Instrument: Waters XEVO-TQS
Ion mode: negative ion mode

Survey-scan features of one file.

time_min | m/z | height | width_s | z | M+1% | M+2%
2.68 | 149.932 | 4.2e6 | 11 | - | - | -
2.68 | 284.182 | 3.9e6 | 42 | - | - | -
2.68 | 178.486 | 3.6e6 | 50 | - | - | -
2.68 | 256.142 | 3.5e6 | 45 | - | - | -
2.68 | 284.374 | 3.4e6 | 42 | - | - | -
2.68 | 226.117 | 3.1e6 | 55 | - | - | -
2.72 | 140.905 | 1.3e7 | 55 | - | - | -
2.72 | 125.988 | 1.2e7 | 58 | - | - | -
2.72 | 125.476 | 9.1e6 | 58 | - | - | -
2.72 | 116.512 | 8.9e6 | 100 | - | - | -
2.72 | 179.254 | 7.5e6 | 100 | - | - | -
2.72 | 150.893 | 6.8e6 | 34 | - | - | -
2.72 | 312.542 | 5.5e6 | 45 | - | - | -
2.72 | 312.606 | 5.1e6 | 55 | - | - | -
2.72 | 200.894 | 5.0e6 | 45 | - | - | -
2.72 | 126.244 | 4.6e6 | 61 | - | - | -
2.72 | 477.763 | 3.8e6 | 37 | - | - | -
2.72 | 146.731 | 3.8e6 | 32 | - | - | -
2.72 | 213.249 | 3.7e6 | 58 | - | - | -
2.72 | 337.124 | 2.4e6 | 13 | - | - | -
2.72 | 451.006 | 2.4e6 | 21 | - | - | -
2.77 | 140.841 | 1.3e7 | 50 | - | - | -
2.77 | 126.116 | 1.2e7 | 61 | - | - | -
2.77 | 141.225 | 1.1e7 | 47 | - | - | -
2.77 | 310.749 | 1.0e7 | 82 | - | - | -
2.77 | 117.217 | 9.5e6 | 103 | - | - | -
2.77 | 126.180 | 7.6e6 | 61 | - | - | -
2.77 | 150.765 | 6.8e6 | 24 | - | - | -
2.77 | 312.414 | 6.1e6 | 40 | - | - | -
2.77 | 150.957 | 6.0e6 | 90 | - | - | -
2.77 | 312.350 | 5.6e6 | 45 | - | - | -
2.77 | 312.734 | 5.5e6 | 55 | - | - | -
2.77 | 150.829 | 5.5e6 | 90 | - | - | -
2.77 | 150.637 | 5.2e6 | 58 | - | - | -
2.77 | 312.286 | 4.8e6 | 69 | - | - | -
2.77 | 312.478 | 4.8e6 | 92 | - | - | -
2.77 | 314.782 | 4.4e6 | 45 | - | - | -
2.77 | 150.573 | 4.0e6 | 95 | - | - | -
2.77 | 314.590 | 4.0e6 | 47 | - | - | -
2.77 | 312.990 | 3.7e6 | 53 | - | - | -
2.77 | 224.197 | 2.8e6 | 32 | - | - | -
2.77 | 314.910 | 2.5e6 | 29 | - | - | -
2.77 | 312.030 | 2.5e6 | 26 | - | - | -
2.77 | 451.070 | 2.0e6 | 18 | - | - | -
2.81 | 141.161 | 1.3e7 | 53 | - | - | -
2.81 | 178.998 | 8.9e6 | 100 | - | - | -
2.81 | 179.126 | 8.7e6 | 95 | - | - | -
2.81 | 151.213 | 5.1e6 | 55 | - | - | -
2.81 | 151.149 | 4.6e6 | 66 | - | - | -
2.81 | 314.334 | 4.3e6 | 53 | - | - | -
2.81 | 313.054 | 4.3e6 | 21 | - | - | -
2.81 | 151.277 | 4.0e6 | 63 | - | - | -
2.81 | 151.341 | 3.7e6 | 53 | - | - | -
2.81 | 146.859 | 3.6e6 | 37 | - | - | -
2.81 | 123.299 | 3.2e6 | 42 | - | - | -
2.81 | 256.462 | 2.6e6 | 16 | - | - | -
2.86 | 140.969 | 1.3e7 | 50 | - | - | -
2.86 | 179.062 | 9.9e6 | 97 | - | - | -
2.86 | 124.195 | 8.9e6 | 61 | - | - | -
2.86 | 179.190 | 8.7e6 | 50 | - | - | -
2.86 | 214.274 | 8.4e6 | 50 | - | - | -
2.86 | 179.382 | 5.5e6 | 32 | - | - | -
2.86 | 215.234 | 4.8e6 | 55 | - | - | -
2.86 | 310.237 | 2.9e6 | 11 | - | - | -
2.90 | 215.170 | 9.1e6 | 45 | - | - | -
2.90 | 179.318 | 6.3e6 | 84 | - | - | -
2.90 | 150.701 | 5.9e6 | 71 | - | - | -
2.90 | 207.680 | 5.1e6 | 45 | - | - | -
2.90 | 314.398 | 5.1e6 | 18 | - | - | -
2.90 | 314.654 | 4.3e6 | 26 | - | - | -
2.90 | 314.270 | 3.5e6 | 37 | - | - | -
2.90 | 310.109 | 1.5e6 | 21 | - | - | -
2.94 | 216.322 | 6.7e6 | 45 | - | - | -
2.94 | 314.718 | 4.9e6 | 47 | - | - | -
2.94 | 314.526 | 4.4e6 | 45 | - | - | -
2.94 | 312.094 | 3.7e6 | 58 | - | - | -
2.94 | 305.820 | 3.3e6 | 37 | - | - | -
2.94 | 305.948 | 3.0e6 | 29 | - | - | -
2.94 | 314.206 | 2.8e6 | 55 | - | - | -
2.94 | 314.975 | 2.6e6 | 26 | - | - | -
2.94 | 314.142 | 2.4e6 | 32 | - | - | -
2.94 | 215.298 | 2.3e6 | 37 | - | - | -
2.99 | 140.713 | 1.3e7 | 53 | - | - | -
2.99 | 216.450 | 1.2e7 | 47 | - | - | -
2.99 | 212.417 | 1.2e7 | 47 | - | - | -
2.99 | 114.400 | 1.1e7 | 124 | - | - | -
2.99 | 312.862 | 5.1e6 | 66 | - | - | -
2.99 | 146.795 | 4.8e6 | 42 | - | - | -
2.99 | 303.131 | 4.4e6 | 24 | - | - | -
2.99 | 146.987 | 4.2e6 | 29 | - | - | -
2.99 | 214.210 | 4.1e6 | 45 | - | - | -
2.99 | 304.028 | 3.7e6 | 29 | - | - | -
2.99 | 298.778 | 3.5e6 | 18 | - | - | -
2.99 | 294.809 | 3.3e6 | 40 | - | - | -
2.99 | 301.787 | 3.1e6 | 24 | - | - | -
2.99 | 146.539 | 3.0e6 | 32 | - | - | -
2.99 | 146.603 | 2.5e6 | 29 | - | - | -
2.99 | 293.017 | 1.7e6 | 13 | - | - | -
3.03 | 141.289 | 8.6e6 | 53 | - | - | -
3.03 | 312.158 | 4.1e6 | 66 | - | - | -
